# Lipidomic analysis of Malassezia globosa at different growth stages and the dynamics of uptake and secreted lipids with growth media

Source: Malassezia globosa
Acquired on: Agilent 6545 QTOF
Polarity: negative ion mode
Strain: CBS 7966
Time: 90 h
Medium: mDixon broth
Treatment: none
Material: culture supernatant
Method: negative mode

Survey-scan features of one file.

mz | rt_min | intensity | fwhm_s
128.999 | 10.23 | 1.4e3 | 3
161.005 | 10.24 | 9.9e2 | 9
246.027 | 10.25 | 1.5e3 | 3
517.322 | 10.25 | 1.1e3 | 12
160.009 | 10.27 | 9.8e2 | 5
185.011 | 10.27 | 9.0e2 | 3
147.009 | 10.28 | 2.1e3 | 4
231.012 | 10.28 | 1.1e3 | 5
129.000 | 10.29 | 1.3e3 | 5
415.320 | 10.29 | 1.0e3 | 2
417.323 | 10.30 | 1.3e3 | 7
134.895 | 10.30 | 9.0e2 | 2
230.014 | 10.33 | 1.2e3 | 2
559.331 | 10.33 | 9.4e2 | 13
158.024 | 10.33 | 9.2e2 | 4
174.827 | 10.35 | 9.2e2 | 2
489.316 | 10.37 | 1.6e3 | 17
149.005 | 10.37 | 1.3e3 | 2
146.012 | 10.39 | 1.5e3 | 3
103.001 | 10.41 | 1.8e3 | 7
231.013 | 10.41 | 1.1e3 | 22
173.010 | 10.42 | 1.6e3 | 1
235.023 | 10.43 | 1.2e3 | 2
701.586 | 10.43 | 1.1e3 | 11
245.030 | 10.47 | 9.8e2 | 12
131.026 | 10.52 | 9.7e2 | 6
857.191 | 10.53 | 2.4e3 | 7
149.004 | 10.53 | 1.6e3 | 2
885.203 | 10.54 | 1.2e3 | 5
177.002 | 10.55 | 1.0e3 | 4
859.189 | 10.55 | 1.4e3 | 7
856.195 | 10.55 | 9.4e2 | 7
255.234 | 10.57 | 1.1e3 | 5
132.014 | 10.58 | 1.9e3 | 5
812.202 | 10.58 | 1.2e3 | 8
221.026 | 10.58 | 1.0e3 | 3
207.010 | 10.59 | 1.3e3 | 1
811.203 | 10.60 | 1.5e3 | 13
174.828 | 10.60 | 1.1e3 | 2
884.208 | 10.60 | 9.2e2 | 9
955.971 | 10.60 | 1.7e3 | 22
128.001 | 10.62 | 1.1e3 | 5
805.985 | 10.62 | 9.0e2 | 11
146.013 | 10.65 | 1.5e3 | 2
125.899 | 10.67 | 1.4e3 | 3
105.017 | 10.69 | 2.1e3 | 2
461.313 | 10.69 | 1.0e3 | 9
189.022 | 10.69 | 1.0e3 | 6
284.269 | 10.69 | 9.4e2 | 6
160.008 | 10.71 | 1.0e3 | 4
156.014 | 10.72 | 1.5e3 | 11
146.012 | 10.74 | 1.8e3 | 3
136.862 | 10.76 | 1.6e3 | 10
104.021 | 10.76 | 9.9e2 | 3
185.011 | 10.76 | 9.5e2 | 2
182.988 | 10.77 | 1.6e3 | 4
132.923 | 10.78 | 1.7e3 | 3
112.007 | 10.78 | 1.5e3 | 2
123.902 | 10.79 | 2.0e3 | 1
172.830 | 10.79 | 1.9e3 | 4
168.836 | 10.79 | 1.2e3 | 3
489.316 | 10.79 | 1.1e3 | 5
109.041 | 10.80 | 1.4e3 | 6
116.025 | 10.83 | 1.1e3 | 2
107.025 | 10.83 | 1.1e3 | 4
217.035 | 10.83 | 1.0e3 | 13
123.902 | 10.84 | 1.4e3 | 4
155.017 | 10.84 | 9.3e2 | 3
218.929 | 10.86 | 1.6e3 | 1
239.061 | 10.87 | 1.5e3 | 6
293.180 | 10.88 | 1.4e3 | 7
945.207 | 10.88 | 9.7e2 | 6
159.022 | 10.89 | 9.7e2 | 5
223.029 | 10.94 | 9.1e2 | 11
132.923 | 10.95 | 1.6e3 | 9
284.269 | 10.95 | 9.2e2 | 2
714.568 | 10.97 | 1.0e3 | 4
116.026 | 10.99 | 1.0e3 | 7
186.007 | 11.01 | 2.4e3 | 9
234.026 | 11.01 | 1.3e3 | 5
230.014 | 11.01 | 1.1e3 | 5
262.039 | 11.05 | 1.0e3 | 4
207.010 | 11.06 | 1.2e3 | 2
220.028 | 11.06 | 1.0e3 | 10
278.032 | 11.07 | 1.1e3 | 1
159.022 | 11.08 | 1.2e3 | 8
231.013 | 11.09 | 1.0e3 | 12
489.315 | 11.11 | 1.8e3 | 23
149.004 | 11.13 | 1.4e3 | 8
175.021 | 11.13 | 2.1e3 | 6
235.022 | 11.13 | 1.6e3 | 2
104.997 | 11.13 | 1.4e3 | 2
255.234 | 11.13 | 1.0e3 | 6
119.025 | 11.14 | 1.2e3 | 6
262.038 | 11.15 | 1.2e3 | 2
156.015 | 11.15 | 1.2e3 | 4
245.028 | 11.16 | 1.1e3 | 7
105.017 | 11.17 | 1.5e3 | 13
601.485 | 11.18 | 1.1e3 | 4
190.019 | 11.19 | 1.8e3 | 7
255.234 | 11.22 | 1.1e3 | 3
129.021 | 11.22 | 2.1e3 | 2
247.061 | 11.27 | 1.0e3 | 5
218.014 | 11.27 | 9.8e2 | 4
129.003 | 11.28 | 1.0e3 | 3
193.012 | 11.28 | 9.1e2 | 4
177.017 | 11.30 | 1.1e3 | 2
159.021 | 11.30 | 1.1e3 | 15
517.322 | 11.31 | 1.1e3 | 4
116.928 | 11.31 | 9.7e2 | 4
231.012 | 11.34 | 9.7e2 | 10
115.920 | 11.36 | 2.2e3 | 7
201.056 | 11.36 | 1.1e3 | 3
104.020 | 11.36 | 9.9e2 | 1
207.011 | 11.37 | 1.4e3 | 2
139.007 | 11.37 | 1.1e3 | 5
627.501 | 11.38 | 1.3e3 | 4
955.971 | 11.40 | 1.8e3 | 11
219.029 | 11.41 | 1.4e3 | 4
160.013 | 11.41 | 9.2e2 | 5
223.028 | 11.44 | 9.1e2 | 9
103.002 | 11.45 | 1.7e3 | 3
234.026 | 11.45 | 1.1e3 | 15
263.035 | 11.45 | 9.6e2 | 3
109.041 | 11.45 | 9.5e2 | 2
247.023 | 11.46 | 1.1e3 | 3
206.014 | 11.47 | 1.6e3 | 6
246.065 | 11.48 | 1.0e3 | 5
231.013 | 11.49 | 1.0e3 | 10
128.001 | 11.55 | 1.1e3 | 4
190.019 | 11.56 | 1.4e3 | 4
246.027 | 11.57 | 1.7e3 | 3
161.004 | 11.59 | 9.9e2 | 8
160.013 | 11.59 | 1.2e3 | 2
673.543 | 11.61 | 1.3e3 | 3
230.015 | 11.63 | 9.5e2 | 9
339.328 | 11.63 | 9.3e2 | 6
416.326 | 11.64 | 1.1e3 | 2
915.601 | 11.67 | 1.3e3 | 5
102.005 | 11.67 | 1.0e3 | 8
191.016 | 11.67 | 1.6e3 | 17
148.008 | 11.68 | 9.4e2 | 3
231.013 | 11.69 | 1.2e3 | 8
573.362 | 11.70 | 1.1e3 | 4
589.355 | 11.70 | 1.0e3 | 5
217.035 | 11.70 | 9.1e2 | 10
170.833 | 11.70 | 1.4e3 | 13
248.025 | 11.71 | 2.3e3 | 7
653.517 | 11.71 | 1.8e3 | 5
544.351 | 11.71 | 1.4e3 | 6
173.010 | 11.72 | 1.3e3 | 1
159.022 | 11.72 | 9.6e2 | 6
189.022 | 11.75 | 1.1e3 | 5
105.017 | 11.75 | 1.7e3 | 2
161.004 | 11.77 | 9.6e2 | 2
532.320 | 11.77 | 9.8e2 | 10
113.003 | 11.79 | 1.9e3 | 3
220.027 | 11.79 | 1.2e3 | 6
116.026 | 11.80 | 1.2e3 | 4
128.998 | 11.81 | 1.3e3 | 6
731.624 | 11.83 | 1.6e3 | 8
149.004 | 11.83 | 1.3e3 | 2
247.025 | 11.84 | 1.3e3 | 5
136.863 | 11.84 | 9.9e2 | 6
235.023 | 11.85 | 1.2e3 | 6
710.652 | 11.86 | 1.0e3 | 6
159.024 | 11.87 | 1.2e3 | 5
746.612 | 11.87 | 1.6e3 | 9
293.180 | 11.87 | 1.2e3 | 2
709.649 | 11.88 | 1.7e3 | 6
932.210 | 11.88 | 2.4e3 | 5
161.005 | 11.89 | 1.1e3 | 9
959.221 | 11.89 | 9.5e2 | 8
930.214 | 11.90 | 1.4e3 | 6
958.226 | 11.90 | 9.0e2 | 6
931.210 | 11.91 | 2.4e3 | 7
335.013 | 11.91 | 9.6e2 | 2
168.836 | 11.92 | 1.4e3 | 4
201.055 | 11.92 | 1.1e3 | 2
233.029 | 11.92 | 9.5e2 | 9
246.065 | 11.92 | 9.1e2 | 11
670.544 | 11.93 | 1.2e3 | 6
885.222 | 11.94 | 2.0e3 | 5
886.222 | 11.94 | 1.8e3 | 7
884.223 | 11.94 | 1.3e3 | 5
461.311 | 11.95 | 1.3e3 | 3
485.317 | 11.96 | 1.6e3 | 12
129.003 | 11.97 | 9.9e2 | 3
112.007 | 11.98 | 1.3e3 | 20
104.997 | 11.98 | 1.7e3 | 2
156.014 | 11.99 | 1.6e3 | 10
696.560 | 11.99 | 1.0e3 | 4
415.322 | 11.99 | 9.4e2 | 3
123.902 | 12.01 | 1.4e3 | 5
175.873 | 12.01 | 1.1e3 | 2
339.328 | 12.01 | 9.2e2 | 10
579.501 | 12.02 | 2.0e3 | 4
105.017 | 12.02 | 1.8e3 | 3
104.001 | 12.03 | 9.6e2 | 7
107.025 | 12.03 | 1.0e3 | 1
